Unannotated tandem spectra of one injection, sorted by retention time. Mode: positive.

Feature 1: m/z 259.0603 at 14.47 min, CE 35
129.0729:52 169.1756:41 173.0787:26 175.0888:142 182.8147:29 184.9129:199 197.1966:29 198.0970:27 199.1628:31 203.1294:60 215.1517:63 215.9648:37 217.9535:832 223.0007:30 227.0129:342 229.1916:87 231.0121:310 235.9077:96 240.1945:188 240.9990:999 244.2767:38 244.9996:94

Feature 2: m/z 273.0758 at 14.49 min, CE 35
122.9888:23 133.9222:25 165.0910:21 171.0768:26 175.0720:20 185.1102:21 186.8629:26 203.2023:23 217.2209:30 227.2201:27 229.1158:39 230.2294:88 231.0948:30 232.0162:280 233.0769:28 240.9467:999 245.0936:66 245.8146:23 249.9377:22 255.2611:685 258.2461:45 258.9409:31

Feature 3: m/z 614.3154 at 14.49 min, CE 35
227.0989:376 271.0540:175 281.2266:202 283.2437:246 317.0328:189 337.2956:927 470.7012:275 521.5955:500 536.9130:610 555.0513:702 568.7705:688 573.0586:557 577.9074:519 579.1625:360 581.7582:246 585.5769:205 593.5236:999 594.8878:574 595.6817:675 596.3405:423 597.5738:705 598.9166:204

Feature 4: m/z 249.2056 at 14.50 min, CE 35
101.0309:58 114.9265:424 117.0380:169 161.1526:41 173.0569:999 174.9454:62 190.9448:27 193.2078:57 203.0936:129 205.0264:67 207.0389:32 207.9671:165 208.7868:31 216.8554:34 221.1790:100 225.7866:102 231.0005:344

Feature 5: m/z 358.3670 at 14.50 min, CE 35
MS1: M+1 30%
313.7899:24 317.1105:36 317.9427:22 340.3837:999

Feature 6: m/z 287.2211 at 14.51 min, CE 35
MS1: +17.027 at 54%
123.0365:61 124.9042:62 145.1257:60 148.9351:141 162.8111:147 175.0243:89 187.0435:73 198.1097:85 199.2143:108 215.1632:101 224.9826:223 229.0359:86 231.1497:96 241.0493:346 242.9879:141 245.0816:79 245.9799:357 251.2964:83 254.9591:264 269.1307:999 270.1727:62 270.8839:125

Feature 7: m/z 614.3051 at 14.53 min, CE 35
227.0940:310 230.1745:71 281.1810:95 307.8893:97 445.4480:56 469.4167:243 487.1776:40 497.2856:36 512.0577:197 539.0989:43 543.6531:128 554.8671:123 558.7780:57 567.3682:81 568.1358:469 571.0489:32 572.4572:431 573.4764:133 595.9716:999 596.5856:274 597.2296:309

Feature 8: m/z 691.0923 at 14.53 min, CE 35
486.9072:139 516.9722:171 571.1312:82 597.4497:695 600.6689:560 602.7703:273 611.9825:184 628.9791:302 645.4241:999 647.5353:454 648.8979:298 649.9896:463 655.7883:148 665.2250:482

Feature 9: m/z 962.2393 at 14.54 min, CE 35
306.9991:238 921.0034:172 943.3337:999 944.6512:82 945.8305:356

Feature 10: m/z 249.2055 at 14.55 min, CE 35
115.0364:312 117.1124:127 122.9327:25 144.1808:43 147.0736:33 158.9952:22 165.1558:32 173.0633:999 174.8670:162 175.9982:24 186.7970:24 189.1554:62 191.0882:43 193.0281:107 202.8741:98 205.0000:47 208.0825:129 208.8129:53 219.1937:28 226.9798:23 230.9723:441 240.2106:31

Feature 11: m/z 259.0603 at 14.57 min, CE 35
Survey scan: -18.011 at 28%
121.1390:38 129.0241:39 144.9812:80 154.0224:41 171.1862:41 175.1761:46 184.9904:191 189.2316:52 203.1588:87 213.0305:120 215.1609:68 217.2439:112 218.0548:999 223.0508:56 227.0246:419 229.2892:163 230.0951:107 231.0246:303 235.8573:60 241.1133:898 242.0519:136 245.0058:138

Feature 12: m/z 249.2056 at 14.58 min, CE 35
100.9633:104 114.9668:412 116.9654:214 146.9898:33 161.1785:61 173.1303:999 175.0093:145 177.1691:43 189.1548:37 191.0634:64 193.1426:170 203.1543:68 206.9673:43 207.9059:225 208.9198:66 216.9248:84 217.8466:30 218.9508:46 221.0137:120 226.0424:59 228.0825:40 231.0299:611

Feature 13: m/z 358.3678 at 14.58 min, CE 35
316.9034:35 340.3409:999 341.3696:122

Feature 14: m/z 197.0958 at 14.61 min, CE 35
104.9820:999 119.0634:343 164.9041:20 179.1016:71

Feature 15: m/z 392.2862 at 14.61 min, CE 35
149.0251:999 149.9728:586 167.0367:493 167.8958:151 211.1890:72 269.2713:52 276.8697:76 278.8036:362 280.0367:907 320.7728:88 334.0268:82 346.1452:111 348.3729:131 349.1772:106 349.9514:76 350.9526:525 359.9369:55 369.8685:56 374.0621:807 375.4306:138 376.9099:172 378.2571:63

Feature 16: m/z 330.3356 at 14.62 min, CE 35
102.0631:57 106.0238:64 252.2319:38 268.2831:32 270.2457:32 286.2638:33 288.9536:114 298.1158:22 311.2717:20 312.3605:999 313.2603:47

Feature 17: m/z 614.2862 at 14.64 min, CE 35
317.3439:297 359.2325:386 381.1690:239 404.4205:350 555.2761:398 568.4496:677 570.8817:73 579.2252:255 593.5394:214 596.1925:999 596.9340:727 599.0947:224

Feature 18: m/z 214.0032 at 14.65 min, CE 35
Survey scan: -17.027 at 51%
127.0147:35 158.0224:74 171.0679:32 172.9786:999 181.8953:25 186.1975:26 195.9958:305 197.1373:79

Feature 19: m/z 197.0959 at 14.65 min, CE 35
104.9480:999 118.9695:325 155.9397:22 165.0312:28 179.0670:59

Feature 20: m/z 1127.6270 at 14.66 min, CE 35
1047.8055:999 1099.2949:575 1107.9565:307

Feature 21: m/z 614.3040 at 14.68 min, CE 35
470.8634:204 485.0592:169 521.3497:173 525.6136:140 532.0301:142 537.9125:302 548.4216:72 567.6629:163 570.8565:932 575.7627:292 577.7308:196 581.5292:574 590.8625:712 594.5134:268 596.0870:999 597.1705:922

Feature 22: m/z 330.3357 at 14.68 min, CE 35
101.9838:47 106.0800:69 284.0878:40 286.3254:40 288.9603:139 306.7406:22 312.3168:999 313.2169:46 315.2642:24

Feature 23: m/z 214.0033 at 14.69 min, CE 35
69.0368:34 158.0149:119 172.9664:999 185.1018:23 196.0320:391 197.0921:27

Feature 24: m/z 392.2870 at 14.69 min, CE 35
149.0437:999 150.0868:478 167.0484:298 167.9752:51 266.1532:27 278.9670:174 279.9970:104 306.8900:47 330.0188:51 333.2658:61 336.1853:29 347.2401:83 351.1395:198 354.1729:59 355.9405:85 359.4177:33 368.9918:68 371.4273:76 374.1295:543 375.1778:168 377.4608:180 388.8793:28

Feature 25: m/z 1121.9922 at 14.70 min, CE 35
634.1602:28 666.1754:50 678.1478:36 679.2563:44 699.0475:23 766.0035:43 778.0562:152 779.1327:30 790.2803:82 870.4803:20 878.0916:284 878.7253:38 879.3583:49 890.1140:361 891.2794:52 990.1768:999 991.3003:89 1103.2085:36

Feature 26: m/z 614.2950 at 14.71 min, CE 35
287.2325:56 288.0541:380 309.1176:241 375.4449:377 493.5906:310 498.9032:153 525.5721:77 567.8972:250 568.7958:80 572.5206:161 589.3641:81 591.9560:105 596.2646:999 597.3179:151 601.5818:192

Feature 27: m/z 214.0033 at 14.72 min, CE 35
69.0318:22 127.0769:35 145.0599:26 158.0110:115 167.0618:23 171.1875:38 172.9720:999 194.9756:47 196.0670:348 197.1956:52

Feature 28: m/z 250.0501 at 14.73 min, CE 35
115.0147:33 173.1400:39 180.1929:23 193.1898:24 208.9904:999 226.8848:250 231.1394:34 231.9570:41 233.8910:68

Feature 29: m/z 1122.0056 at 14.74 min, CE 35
644.3302:20 666.1849:41 678.0843:39 778.0973:106 790.1433:53 878.1550:304 879.1584:75 890.1321:324 891.1409:51 970.3600:31 971.2325:25 990.1389:999 991.2654:40

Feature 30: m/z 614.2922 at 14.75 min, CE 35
461.6763:167 496.4518:791 499.0150:277 499.8858:90 506.0523:423 528.6599:116 535.8021:114 538.4410:518 573.4377:652 578.3091:160 581.4582:368 582.3846:343 585.5222:65 587.6751:321 588.5895:291 595.9177:999 596.6308:235 601.5887:948

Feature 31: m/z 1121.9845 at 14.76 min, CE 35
545.0122:21 766.3557:23 778.2069:156 778.9554:22 790.2050:75 877.9198:139 878.9938:29 890.2513:192 891.2992:51 990.1426:999 991.2847:81

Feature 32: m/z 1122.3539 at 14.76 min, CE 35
545.2075:33 655.2845:50 666.0649:107 678.0092:32 746.1550:22 756.9260:54 763.9686:27 766.2191:75 767.2480:27 778.1304:324 779.3350:92 790.1647:174 791.1207:52 870.2148:58 878.1770:649 879.0945:79 880.3690:33 890.2238:457 970.2258:74 990.1228:999 991.2858:284 1113.0276:75

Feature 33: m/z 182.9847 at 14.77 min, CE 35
141.8809:999 159.8261:21 167.0027:21

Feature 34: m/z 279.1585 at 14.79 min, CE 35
148.9685:274 166.9457:59 204.8446:999 237.8257:116 246.8771:20 251.1751:30 255.7752:24 260.8584:65

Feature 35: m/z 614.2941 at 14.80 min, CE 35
205.1105:76 287.7462:48 315.0700:121 337.0049:121 521.1959:192 527.3979:502 536.8914:90 540.4112:99 548.7147:63 552.9690:218 577.7891:186 580.8972:139 581.9017:91 583.1382:55 586.8064:40 593.3873:79 595.9704:999 596.7932:341 597.4543:126

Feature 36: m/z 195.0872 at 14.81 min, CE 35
88.9702:46 110.0148:29 133.0717:44 138.0015:999 151.1022:88 153.8988:24 163.0161:238 167.0143:21 177.0403:920 178.8696:65 181.0681:42

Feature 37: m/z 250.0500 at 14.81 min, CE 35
136.0142:20 172.9292:61 174.1230:24 180.0708:20 192.8991:31 209.0294:999 226.9011:292 232.0843:49 233.9587:86

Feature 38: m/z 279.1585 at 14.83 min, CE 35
149.0143:234 166.9858:38 204.8531:999 237.8628:73 261.1342:75

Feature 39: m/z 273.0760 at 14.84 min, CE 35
109.0471:23 203.0697:21 211.1299:21 217.1704:33 226.9109:58 232.1697:69 240.8877:603 242.9530:37 245.2166:66 251.9202:34 254.9217:999 257.0373:24 257.9987:55 258.9877:65 261.0860:28 263.8354:58

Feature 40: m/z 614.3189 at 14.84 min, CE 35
307.3470:289 341.3356:436 352.9173:90 488.0500:138 513.1926:239 567.6335:402 569.1840:498 571.0761:220 579.0076:165 581.1734:229 585.7607:999 586.9347:272 594.2700:421 595.8521:833 596.6595:368 597.4890:364

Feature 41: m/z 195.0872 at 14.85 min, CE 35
88.9700:60 109.9721:33 123.9159:23 133.0746:54 138.0503:985 151.0866:46 153.9819:45 163.0370:236 165.1063:36 176.9663:999 178.9198:84 180.9175:49

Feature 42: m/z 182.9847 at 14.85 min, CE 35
141.9003:999 164.9677:22

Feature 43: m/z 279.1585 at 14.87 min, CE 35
149.0451:240 167.0603:37 204.8032:999 237.2550:22 238.0201:72 261.0439:55

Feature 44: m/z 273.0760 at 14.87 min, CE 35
108.9379:33 147.8476:26 148.9797:74 152.8989:27 159.2048:38 161.1798:65 162.9149:79 188.0601:27 201.1690:28 213.1310:40 217.0618:184 227.0733:28 229.8943:80 231.1060:90 232.0363:211 240.8606:933 244.2869:58 249.9406:40 255.1097:999 257.0677:154 258.2154:95 258.8633:102

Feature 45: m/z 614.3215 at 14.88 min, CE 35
298.8792:107 307.7277:439 356.3734:403 474.9001:999 502.3492:184 516.8217:178 521.2783:599 526.7112:168 535.4969:107 568.0378:295 570.1881:655 572.7253:483 575.8486:263 577.6319:186 593.7421:232 596.5223:886 597.2790:121 607.3300:195

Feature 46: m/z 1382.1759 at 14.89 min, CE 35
1345.8291:999

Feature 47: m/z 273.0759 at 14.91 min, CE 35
138.9349:44 150.9925:29 162.9284:27 165.0362:35 171.0362:36 178.9548:38 189.0873:39 201.1558:58 201.8707:31 213.2199:43 217.2474:117 227.1266:46 230.1431:41 232.1521:192 240.9133:614 244.9645:100 254.3187:215 254.9874:999 256.0334:60 257.2790:41 264.9589:109 269.0813:35

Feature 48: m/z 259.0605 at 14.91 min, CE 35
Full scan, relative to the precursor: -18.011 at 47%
77.0837:28 121.1502:29 128.9537:54 146.1507:33 149.8090:31 163.1036:23 166.9600:52 173.1817:64 173.9990:82 175.1285:66 184.8004:214 189.1315:28 213.1639:84 215.2049:46 217.9603:999 226.9149:202 229.1536:59 230.0615:39 231.0294:152 235.9753:66 241.0571:828 242.9136:104

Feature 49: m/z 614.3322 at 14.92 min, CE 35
501.4285:370 519.8246:385 535.1089:75 553.7091:172 554.8369:223 559.6312:149 571.1457:651 572.1152:197 573.6957:117 579.7009:190 582.2143:542 586.7006:67 591.5013:694 593.2552:387 594.2811:259 595.6028:999 596.2131:284 597.3719:124 607.2645:131

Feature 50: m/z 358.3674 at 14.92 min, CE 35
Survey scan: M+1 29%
101.8803:66 106.1182:235 217.0656:51 276.9182:41 285.2229:36 287.2523:75 296.3607:172 298.3640:34 312.3594:206 316.9345:179 321.7343:26 322.6912:25 323.8744:50 326.0742:83 328.2110:43 329.8401:53 333.1238:88 339.7471:999 341.3905:990 342.7349:145 343.3430:44 355.9209:27

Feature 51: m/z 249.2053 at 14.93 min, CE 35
101.0501:44 114.8581:374 117.1181:50 133.0131:39 134.9756:31 159.0966:41 172.9935:999 175.0782:129 191.0634:32 193.1266:60 202.8770:32 207.0916:47 208.0500:157 208.9981:60 219.0294:59 221.1470:69 225.9172:39 231.0883:288

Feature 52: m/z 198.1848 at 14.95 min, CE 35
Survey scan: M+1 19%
67.0522:182 69.0062:476 72.0756:221 81.0505:424 82.9858:999 85.9911:188 93.0617:412 95.0047:447 97.1162:865 99.9864:270 104.9664:572 105.9675:707 107.0495:517 110.9749:296 114.1347:285 118.9306:221 120.0181:182 121.0217:410 125.0330:237 128.0782:348 163.1109:172 180.0945:333

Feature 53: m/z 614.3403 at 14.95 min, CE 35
346.0937:337 361.3652:204 411.3203:197 502.6050:230 520.9041:92 527.6058:230 558.7951:113 568.1389:120 575.8385:541 577.6728:204 578.6166:71 581.7597:225 589.2117:231 590.1338:155 593.6655:261 594.4283:267 596.2208:999 597.0049:887 598.0635:92 606.1223:363

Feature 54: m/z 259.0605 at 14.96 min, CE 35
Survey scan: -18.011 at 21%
128.8883:29 173.8393:72 174.9039:48 184.9675:196 188.1414:22 203.0955:51 214.9044:38 216.9659:27 218.0076:674 226.9554:192 231.1847:66 235.9593:96 240.8951:999 244.9718:53

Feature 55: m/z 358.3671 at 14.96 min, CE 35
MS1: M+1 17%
101.9284:99 106.0438:402 148.9763:49 218.9610:50 245.2143:88 269.7514:90 282.9946:51 286.2890:160 296.3571:511 314.3343:612 315.2725:312 316.9213:591 318.0856:63 322.6613:56 324.9175:56 327.1535:75 329.7026:61 333.0897:47 339.4193:999 342.2116:48 343.2579:44 349.1522:50

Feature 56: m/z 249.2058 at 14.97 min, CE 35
100.9123:71 115.0268:343 116.9048:134 133.0316:40 159.0522:58 161.1349:35 171.1176:24 173.0126:999 174.9714:43 176.0118:38 191.1201:51 193.0846:114 203.1437:106 204.8907:39 207.1114:44 208.1232:179 208.9447:122 217.0229:65 218.9922:26 220.9944:74 225.7976:49 230.9608:369

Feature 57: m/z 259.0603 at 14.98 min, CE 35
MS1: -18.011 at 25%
170.0808:33 171.1163:66 173.9063:57 175.0509:92 180.1392:41 185.0403:203 191.0180:36 199.1948:41 201.0518:101 203.1210:41 214.1896:34 217.9391:999 223.2651:37 225.9086:31 226.9172:160 231.0473:116 235.8243:43 240.8295:770 244.1455:33 245.0946:98 246.8156:56 250.2824:45

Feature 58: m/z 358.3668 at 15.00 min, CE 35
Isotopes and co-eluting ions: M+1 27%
102.0624:107 133.9936:35 150.0245:23 195.0680:24 227.1575:23 242.9532:34 247.2242:40 251.1004:23 280.1529:21 285.2885:22 286.1698:26 315.1839:79 316.9673:235 317.9686:76 325.9385:67 331.0478:78 332.9533:37 336.9445:53 339.8441:999 342.1660:32 343.1350:113 346.7319:27

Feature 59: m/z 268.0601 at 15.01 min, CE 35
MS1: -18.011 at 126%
170.0917:31 195.1580:33 197.0908:24 208.9848:37 212.1208:999 224.0730:58 226.8818:474 235.9076:35 239.9999:42 244.8477:202 249.9203:683 251.7263:93

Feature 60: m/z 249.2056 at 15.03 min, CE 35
92.9738:20 101.0874:24 115.0195:265 116.9931:83 132.9605:21 161.1903:34 170.9484:21 172.9727:999 174.9337:80 191.1945:23 193.0322:103 203.1821:81 204.9816:45 207.0383:60 208.0303:143 208.9095:44 216.9071:21 219.1068:24 221.1217:65 225.8772:37 226.8578:28 231.0021:386

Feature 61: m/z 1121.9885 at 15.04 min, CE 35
554.1666:26 555.0032:44 655.7742:42 677.9122:41 746.2972:41 766.0507:70 767.2255:64 778.3505:109 779.3636:22 790.1075:78 878.0752:256 879.0291:92 890.2296:281 891.2078:35 990.1616:999 991.2087:229

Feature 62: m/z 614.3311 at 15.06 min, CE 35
251.1945:145 270.9045:145 324.1874:316 375.9438:330 432.7751:356 466.7114:131 520.0546:368 544.9807:535 566.6268:819 567.9272:492 573.0222:987 573.8253:800 585.0905:917 589.9183:245 596.1937:852 597.1016:999 599.6131:624 604.7598:954 605.7947:326

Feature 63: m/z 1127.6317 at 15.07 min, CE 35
997.8403:781 1043.7683:299 1099.4813:185 1108.1879:999

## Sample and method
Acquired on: LTQ-FT (Thermo Fisher Scientific)
Sample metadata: blank or medium control
Data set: LC-MS analysis of parsley
